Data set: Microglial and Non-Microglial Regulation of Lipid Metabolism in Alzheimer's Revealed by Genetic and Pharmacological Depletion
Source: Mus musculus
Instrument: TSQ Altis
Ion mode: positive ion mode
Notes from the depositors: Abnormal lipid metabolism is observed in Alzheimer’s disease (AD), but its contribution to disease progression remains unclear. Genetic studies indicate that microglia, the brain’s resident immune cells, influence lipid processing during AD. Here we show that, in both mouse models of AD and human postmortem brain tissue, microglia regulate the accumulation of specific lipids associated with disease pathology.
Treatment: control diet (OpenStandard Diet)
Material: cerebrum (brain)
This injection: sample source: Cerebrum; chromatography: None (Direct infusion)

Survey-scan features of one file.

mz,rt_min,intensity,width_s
967.7,5.42,1.9e5,22
837.9,5.44,2.7e5,14
979.6,5.44,2.4e5,34
918.5,5.44,2.2e5,34
982.4,5.44,2.0e5,47
862.3,5.44,1.9e5,6
920.5,5.44,1.9e5,17
913.8,5.45,5.6e5,310
748.1,5.45,4.0e5,6
941.9,5.45,2.9e5,14
895.5,5.45,2.9e5,21
872.9,5.45,2.8e5,27
886.0,5.45,2.6e5,14
705.5,5.45,2.4e5,39
929.6,5.45,2.2e5,20
998.9,5.45,2.1e5,15
918.0,5.45,2.1e5,18
893.3,5.45,1.9e5,14
640.0,5.45,1.9e5,21
911.7,5.46,2.6e5,72
859.8,5.46,2.5e5,16
652.1,5.46,2.2e5,6
897.4,5.46,2.2e5,6
970.6,5.46,2.2e5,19
922.1,5.46,2.1e5,16
957.5,5.46,2.1e5,24
624.4,5.46,2.1e5,48
964.6,5.46,2.1e5,17
966.2,5.46,2.0e5,14
898.3,5.48,2.7e5,8
698.6,5.48,2.4e5,5
973.6,5.48,2.2e5,30
882.2,5.48,2.2e5,18
748.6,5.49,4.4e5,10
673.7,5.49,3.2e5,24
872.1,5.49,2.1e5,7
952.7,5.49,2.0e5,42
974.3,5.49,2.0e5,6
955.9,5.50,2.2e5,18
953.2,5.50,2.0e5,29
951.8,5.52,2.0e5,8
644.7,5.53,2.4e5,13
919.6,5.54,2.6e5,41
880.7,5.54,2.4e5,4
945.6,5.54,2.3e5,37
676.2,5.54,2.2e5,14
907.9,5.54,2.1e5,6
926.7,5.54,1.9e5,8
677.1,5.54,1.9e5,14
888.6,5.56,2.6e5,16
955.7,5.56,2.3e5,34
653.8,5.56,2.0e5,6
934.1,5.56,2.0e5,22
686.6,5.57,2.9e5,30
884.8,5.57,2.5e5,4
621.5,5.57,2.4e5,43
892.5,5.57,2.4e5,283
748.0,5.57,2.3e5,5
846.7,5.58,3.1e5,23
837.7,5.58,2.9e5,26
893.7,5.58,2.3e5,21
890.8,5.58,2.2e5,6
933.1,5.58,2.0e5,5
909.8,5.58,1.9e5,16
707.5,5.60,3.3e5,26
676.5,5.60,2.3e5,326
607.1,5.60,1.9e5,15
691.5,5.61,3.1e5,21
663.5,5.61,2.5e5,14
907.0,5.61,2.0e5,10
944.9,5.61,2.0e5,21
625.4,5.62,2.3e5,26
709.1,5.62,2.1e5,16
905.6,5.62,2.0e5,40
980.5,5.62,2.0e5,18
949.0,5.62,2.0e5,19
894.4,5.64,2.6e5,34
983.9,5.64,2.4e5,35
942.1,5.64,2.3e5,9
976.4,5.64,1.9e5,23
934.6,5.65,2.4e5,38
896.4,5.65,2.3e5,11
651.9,5.65,2.3e5,4
748.3,5.66,3.3e5,9
687.2,5.66,3.2e5,13
649.5,5.66,2.3e5,30
640.8,5.66,2.2e5,39
617.5,5.68,3.9e5,29
730.3,5.68,3.2e5,7
700.2,5.68,2.2e5,14
920.1,5.68,2.0e5,28
938.5,5.68,2.0e5,32
623.5,5.69,2.9e5,15
898.0,5.69,2.8e5,6
953.7,5.69,2.2e5,58
867.1,5.69,2.2e5,10
727.9,5.69,2.2e5,6
985.7,5.69,2.1e5,13
651.3,5.70,2.5e5,8
924.7,5.70,2.2e5,36
981.6,5.70,2.2e5,13
678.5,5.70,2.1e5,55
880.7,5.70,2.1e5,56
969.2,5.70,2.0e5,21
607.4,5.70,1.9e5,47
944.5,5.72,2.3e5,16
929.8,5.72,2.3e5,18
863.0,5.72,2.2e5,14
621.1,5.72,2.1e5,18
608.5,5.72,1.9e5,297
998.2,5.72,1.9e5,11
978.9,5.72,1.9e5,22
727.5,5.73,2.9e5,53
856.0,5.73,2.4e5,3
880.0,5.73,2.0e5,14
955.1,5.73,1.9e5,18
674.0,5.74,4.0e5,10
900.0,5.74,2.7e5,12
876.7,5.74,2.7e5,48
892.1,5.74,2.1e5,11
641.6,5.74,2.1e5,33
966.0,5.74,2.0e5,5
925.8,5.76,2.5e5,20
655.5,5.76,2.5e5,32
865.5,5.76,2.2e5,15
996.0,5.77,2.1e5,20
897.6,5.78,3.4e5,22
904.7,5.78,2.4e5,84
663.1,5.78,2.2e5,16
638.1,5.78,2.0e5,8
993.4,5.78,1.9e5,18
883.0,5.78,1.9e5,8
708.5,5.80,3.8e5,367
685.7,5.80,2.6e5,330
936.8,5.80,2.4e5,32
917.9,5.80,2.2e5,6
911.5,5.80,2.1e5,7
959.7,5.80,2.0e5,48
658.7,5.80,2.0e5,19
878.6,5.81,2.2e5,46
875.7,5.81,2.2e5,30
870.2,5.81,2.1e5,12
998.8,5.81,2.1e5,23
868.1,5.81,2.1e5,6
824.0,5.81,2.0e5,13
891.2,5.81,2.0e5,14
653.3,5.82,2.8e5,10
858.0,5.82,2.3e5,4
635.1,5.82,2.1e5,6
876.1,5.82,2.1e5,10
991.5,5.82,2.0e5,55
674.8,5.84,4.6e5,16
724.9,5.84,3.3e5,4
605.0,5.84,2.2e5,6
662.5,5.85,2.2e5,43
643.8,5.85,2.1e5,19
749.2,5.89,2.6e5,5
878.1,5.89,2.0e5,10
673.0,5.91,2.9e5,7
934.8,5.91,1.9e5,10
779.0,5.92,3.0e5,8
710.0,5.92,2.4e5,12
623.2,5.92,2.4e5,14
969.5,5.92,2.3e5,18
703.8,5.92,2.2e5,6
637.9,5.92,2.1e5,16
949.6,5.92,1.9e5,28
665.0,5.92,1.9e5,7
723.8,5.93,5.0e5,6
883.7,5.93,3.0e5,26
870.7,5.93,2.6e5,58
968.0,5.93,2.4e5,9
921.7,5.93,2.1e5,19
624.9,5.93,1.9e5,4
954.5,5.93,1.9e5,35
872.7,5.95,2.4e5,27
651.8,5.95,2.1e5,14
936.1,5.95,2.0e5,10
730.3,5.96,3.2e5,11
971.7,5.96,2.2e5,18
721.0,5.96,2.1e5,11
706.1,5.96,1.9e5,4
747.9,5.97,3.0e5,9
698.5,5.97,2.3e5,19
748.5,5.99,4.4e5,59
934.0,5.99,2.2e5,8
890.6,5.99,2.2e5,29
943.1,5.99,2.1e5,14
727.2,5.99,2.1e5,14
725.5,6.00,3.5e5,103
708.6,6.00,3.1e5,6
887.7,6.00,2.7e5,51
937.0,6.00,2.5e5,26
940.7,6.00,2.4e5,51
891.7,6.00,2.3e5,23
837.6,6.00,2.3e5,13
984.9,6.00,2.2e5,34
925.0,6.00,2.0e5,13
873.1,6.00,1.9e5,9
938.7,6.01,2.1e5,33
